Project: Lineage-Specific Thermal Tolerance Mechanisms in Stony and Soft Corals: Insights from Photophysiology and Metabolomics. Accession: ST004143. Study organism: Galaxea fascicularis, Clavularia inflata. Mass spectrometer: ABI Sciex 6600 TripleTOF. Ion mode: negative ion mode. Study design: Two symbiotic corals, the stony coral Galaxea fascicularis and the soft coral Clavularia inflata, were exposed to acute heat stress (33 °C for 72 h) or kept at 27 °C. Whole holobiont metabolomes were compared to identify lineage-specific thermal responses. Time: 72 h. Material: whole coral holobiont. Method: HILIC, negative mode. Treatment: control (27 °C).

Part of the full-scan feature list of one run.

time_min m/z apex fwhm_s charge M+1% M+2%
0.02 116.928 6.1e4 24 - - -
0.08 76.970 4.3e4 23 - - -
0.30 248.973 1.4e6 23 - - -
0.37 413.890 8.9e4 3 - - -
0.37 414.888 8.4e4 3 - - -
0.37 412.891 5.9e4 3 - - -
0.37 415.887 4.8e4 3 1 42 14
0.38 666.057 3.2e5 3 1 51 16
0.38 407.114 7.7e4 3 1 27 11
0.38 235.071 6.2e4 3 1 15 -
0.38 414.098 4.5e4 3 1 24 -
0.38 283.041 4.3e4 3 1 15 -
0.38 393.099 3.8e4 3 1 22 8
0.39 547.401 2.3e6 3 1 32 11
0.39 519.369 1.2e6 3 1 31 10
0.39 591.424 1.1e6 3 1 35 -
0.39 563.396 7.6e5 3 1 33 -
0.39 575.431 5.0e5 3 1 35 -
0.39 635.451 4.4e5 3 1 37 -
0.39 545.384 2.3e5 3 1 34 -
0.39 589.410 1.7e5 3 1 37 -
0.39 573.415 1.4e5 3 1 38 -
0.39 663.481 1.3e5 2 1 44 -
0.39 525.320 8.4e4 3 1 33 -
0.39 617.439 8.1e4 3 - - -
0.39 225.033 6.2e4 3 1 11 -
0.39 661.464 4.9e4 2 - - -
0.39 207.069 4.6e4 3 - - -
0.39 603.459 4.0e4 3 1 31 -
0.40 298.001 6.1e4 5 - - -
0.40 321.208 4.6e4 3 - - -
0.40 421.223 3.5e4 4 - - -
0.41 293.178 4.8e5 4 1 18 7
0.41 651.442 1.0e5 4 1 35 -
0.41 679.477 8.1e4 4 1 41 17
0.42 265.147 8.6e5 4 1 13 6
0.42 607.433 5.1e5 3 1 41 -
0.42 621.450 2.5e5 5 1 42 -
0.42 619.437 1.2e5 3 - - -
0.43 579.405 1.1e6 4 1 37 12
0.43 593.421 1.1e6 4 1 38 13
0.43 565.390 9.9e5 4 1 37 12
0.43 551.373 1.8e5 4 1 38 12
0.43 605.419 1.4e5 4 1 42 -
0.43 577.388 7.9e4 4 1 37 -
0.43 637.391 4.5e4 3 1 38 -
0.43 555.297 4.0e4 3 1 30 18
0.43 627.402 3.6e4 4 1 40 27
0.43 641.417 3.5e4 4 1 42 -
0.45 353.198 1.0e5 4 1 20 -
0.46 325.180 1.9e6 4 1 18 7
0.46 339.198 6.0e5 4 1 21 -
0.46 309.171 2.4e5 4 1 21 -
0.46 397.223 1.2e5 3 1 20 7
0.47 311.167 2.2e6 4 1 18 6
0.47 297.152 9.5e5 3 1 16 6
0.47 281.141 9.0e5 4 1 13 8
0.47 369.193 3.3e5 5 1 20 7
0.47 623.430 1.6e5 4 1 40 15
0.47 126.904 1.1e5 7 - - -
0.47 441.248 1.0e5 3 1 23 9
0.47 637.443 9.8e4 4 1 39 -
0.47 557.419 7.2e4 4 1 36 13
0.47 529.387 7.0e4 3 1 32 12
0.47 275.021 3.9e4 5 1 10 -
0.48 609.415 2.5e5 3 1 39 14
0.48 595.402 1.7e5 3 1 36 -
0.48 323.164 8.9e4 4 - - -
0.48 582.388 4.5e4 3 - - -
0.48 221.084 3.8e4 3 - - -
0.49 413.218 2.9e5 4 1 23 10
0.49 251.094 5.4e4 3 - - -
0.49 485.274 5.4e4 3 1 25 -
0.49 493.007 5.0e4 4 1 15 -
0.51 660.482 2.9e5 3 1 43 -
0.51 688.512 2.5e5 3 1 46 -
0.51 686.495 8.2e4 3 1 44 -
0.51 620.858 4.8e4 4 2 42 -
0.51 597.863 3.8e4 3 1 43 -
0.51 644.851 3.5e4 3 2 48 -
0.51 596.862 3.4e4 3 - - -
0.52 355.193 3.4e6 3 1 21 7
0.52 406.159 1.4e6 3 1 24 4
0.52 248.973 1.0e6 12 - - -
0.52 572.114 5.3e5 3 1 26 11
0.52 672.517 4.7e5 2 - - -
0.52 604.420 4.3e5 3 1 52 20
0.52 275.167 4.3e5 3 1 12 6
0.52 632.451 3.7e5 3 1 40 15
0.52 666.472 3.2e5 4 - - -
0.52 206.012 3.1e5 4 1 9 5
0.52 257.055 2.1e5 4 1 18 -
0.52 457.244 1.8e5 3 1 22 -
0.52 630.437 1.3e5 3 - - -
0.52 80.965 1.3e5 4 - - -
0.52 668.477 1.1e5 3 1 41 -
0.52 628.455 9.7e4 3 1 41 -
0.52 640.455 8.5e4 3 1 37 -
0.52 156.065 7.1e4 3 - - -
0.52 692.486 6.7e4 3 - - -
